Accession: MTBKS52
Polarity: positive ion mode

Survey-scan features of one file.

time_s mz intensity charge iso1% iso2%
6 143.965 1.5e1 - - -
9 118.944 1.0e1 - - -
9 159.972 1.0e1 - - -
11 158.009 1.9e1 - - -
12 118.950 1.1e1 - - -
13 142.966 1.5e1 - - -
15 258.892 1.4e1 - - -
16 158.004 1.3e1 - - -
18 186.960 2.2e1 - - -
18 112.962 1.2e1 - - -
19 128.955 4.2e1 - - -
19 112.954 1.3e1 - - -
19 143.961 1.8e1 - - -
20 145.935 2.7e1 - - -
21 139.969 1.4e1 - - -
21 159.965 1.1e1 - - -
23 117.939 2.8e1 - - -
23 146.941 1.0e1 - - -
26 158.006 1.8e1 - - -
29 112.958 1.5e1 - - -
30 154.976 1.0e1 - - -
31 128.956 3.9e1 - - -
31 186.961 2.5e1 - - -
31 139.971 1.3e1 - - -
32 195.917 1.1e1 - - -
34 130.971 4.0e1 - - -
35 186.957 2.2e1 - - -
37 142.967 1.2e1 - - -
38 117.938 2.7e1 - - -
38 118.945 1.3e1 - - -
39 128.955 3.6e1 - - -
40 112.953 1.0e1 - - -
40 186.964 2.7e1 - - -
41 146.169 3.8e1 - - -
42 153.039 2.9e1 - - -
42 498.909 4.2e1 - - -
42 496.912 3.8e1 - - -
42 450.907 3.7e1 - - -
42 755.861 3.6e1 - - -
42 301.903 3.5e1 - - -
42 611.900 3.4e1 - - -
42 151.959 3.1e1 - - -
42 584.895 2.8e1 - - -
42 117.949 2.7e1 - - -
42 682.831 2.5e1 - - -
42 681.839 2.4e1 - - -
42 203.974 2.0e1 - - -
42 583.892 1.5e1 - - -
42 156.020 1.4e1 - - -
42 216.920 1.3e1 - - -
42 203.925 1.3e1 - - -
43 644.868 5.4e1 - - -
43 528.880 4.2e1 - - -
43 386.928 4.2e1 - - -
43 556.867 3.9e1 - - -
43 613.883 3.5e1 - - -
43 242.008 3.2e1 - - -
43 110.267 2.9e1 - - -
43 123.046 2.4e1 - - -
43 898.797 1.6e1 - - -
43 354.941 1.4e1 - - -
43 559.841 1.2e1 - - -
43 157.041 1.1e1 - - -
43 566.866 1.0e1 - - -
43 100.027 4.7e1 - - -
43 557.861 4.1e1 - - -
43 215.919 4.1e1 - - -
43 265.935 3.5e1 - - -
43 116.988 2.3e1 - - -
44 256.950 3.3e1 - - -
44 152.039 2.9e1 - - -
44 588.830 1.5e1 - - -
46 1488.368 3.8e1 - - -
47 1109.523 3.8e1 - - -
47 973.570 3.6e1 - - -
47 1198.472 4.9e1 - - -
48 376.813 4.6e1 - - -
48 1506.352 3.9e1 - - -
48 1056.553 3.8e1 - - -
49 207.020 2.9e1 - - -
50 312.829 4.1e1 - - -
50 554.867 2.6e1 - - -
51 186.020 5.2e1 - - -
51 131.057 4.8e1 - - -
51 120.069 3.9e1 - - -
51 116.039 1.7e1 - - -
52 118.088 4.3e1 - - -
53 221.031 1.1e1 - - -
53 159.054 5.1e1 - - -
53 249.042 2.7e1 - - -
53 304.157 1.9e1 - - -
54 175.120 1.2e1 - - -
55 134.049 4.4e1 - - -
55 258.116 1.6e1 - - -
56 161.098 5.1e1 - - -
56 725.201 4.5e1 - - -
56 109.030 5.3e1 - - -
56 885.258 5.2e1 - - -
56 1749.562 4.6e1 - - -
56 1125.331 4.0e1 - - -
56 1227.384 3.7e1 - - -
56 149.072 1.1e1 - - -
57 414.056 4.5e1 - - -
57 475.185 4.3e1 - - -
57 204.092 4.0e1 - - -
57 448.168 3.8e1 - - -
57 115.043 3.4e1 - - -
57 370.081 3.4e1 - - -
57 354.103 2.1e1 - - -
58 836.136 4.3e1 - - -
58 136.063 3.6e1 - - -
58 673.184 3.3e1 - - -
58 776.124 2.8e1 1 56 -
58 797.141 2.4e1 - - -
58 775.146 2.1e1 - - -
58 859.137 4.7e1 - - -
58 275.996 4.6e1 - - -
58 397.047 2.8e1 - - -
58 839.152 1.3e1 - - -
59 517.013 4.7e1 - - -
59 495.021 4.4e1 - - -
60 531.068 2.8e1 - - -
60 433.023 1.9e1 - - -
61 531.977 1.0e1 - - -
62 324.010 2.4e1 - - -
62 241.936 1.1e1 - - -
62 496.019 1.0e1 - - -
64 215.018 1.2e1 - - -
65 113.969 1.8e1 - - -
65 129.017 1.3e1 - - -
65 394.993 2.2e1 - - -
65 185.009 2.2e1 - - -
66 265.015 1.9e1 - - -
66 130.974 1.5e1 - - -
66 205.957 2.8e1 - - -
67 157.017 4.6e1 - - -
67 322.978 4.5e1 - - -
67 205.953 3.8e1 - - -
67 334.978 2.5e1 - - -
67 115.043 2.1e1 - - -
67 293.016 1.9e1 - - -
68 189.044 2.3e1 - - -
68 215.971 1.0e1 - - -
69 363.003 3.2e1 - - -
70 276.123 3.7e1 - - -
70 276.129 4.1e1 - - -
71 130.970 1.9e1 - - -
72 241.978 9.3e0 - - -
73 338.104 1.0e1 - - -
75 147.080 1.4e1 - - -
75 322.094 1.3e1 - - -
76 152.061 3.3e1 - - -
76 101.023 1.8e1 - - -
76 169.015 1.2e1 - - -
77 101.027 2.0e1 - - -
77 396.031 1.3e1 - - -
78 356.159 4.0e1 - - -
78 129.022 2.1e1 - - -
78 130.089 5.2e1 - - -
78 261.066 4.3e1 - - -
78 136.066 4.1e1 - - -
78 337.094 9.8e0 - - -
79 189.043 2.2e1 - - -
79 365.102 1.6e1 - - -
79 124.045 2.1e1 - - -
79 139.033 1.2e1 - - -
80 128.955 2.7e1 - - -
80 451.050 1.5e1 - - -
80 227.021 2.6e1 - - -
81 242.998 4.6e1 1 15 -
81 113.029 1.7e1 - - -
81 143.966 1.6e1 - - -
81 141.963 5.0e1 - - -
81 158.965 3.9e1 - - -
81 263.028 2.3e1 - - -
82 157.019 2.4e1 - - -
82 465.003 1.1e1 - - -
83 247.054 2.0e1 - - -
83 465.988 1.5e1 - - -
84 322.093 2.7e1 - - -
84 134.050 1.1e1 - - -
85 261.063 2.5e1 - - -
86 104.058 2.8e1 - - -
86 277.042 2.4e1 - - -
86 117.936 1.1e1 - - -
86 158.965 3.4e1 - - -
86 269.974 1.3e1 - - -
87 130.971 2.5e1 - - -
88 461.975 2.5e1 - - -
88 463.985 2.1e1 - - -
88 444.982 1.3e1 - - -
88 304.970 9.1e0 - - -
89 141.021 5.2e1 - - -
89 113.025 5.0e1 - - -
89 263.958 2.8e1 - - -
89 187.028 2.0e1 - - -
89 123.012 1.9e1 - - -
89 514.119 1.2e1 - - -
89 391.989 3.3e1 - - -
89 435.981 2.3e1 - - -
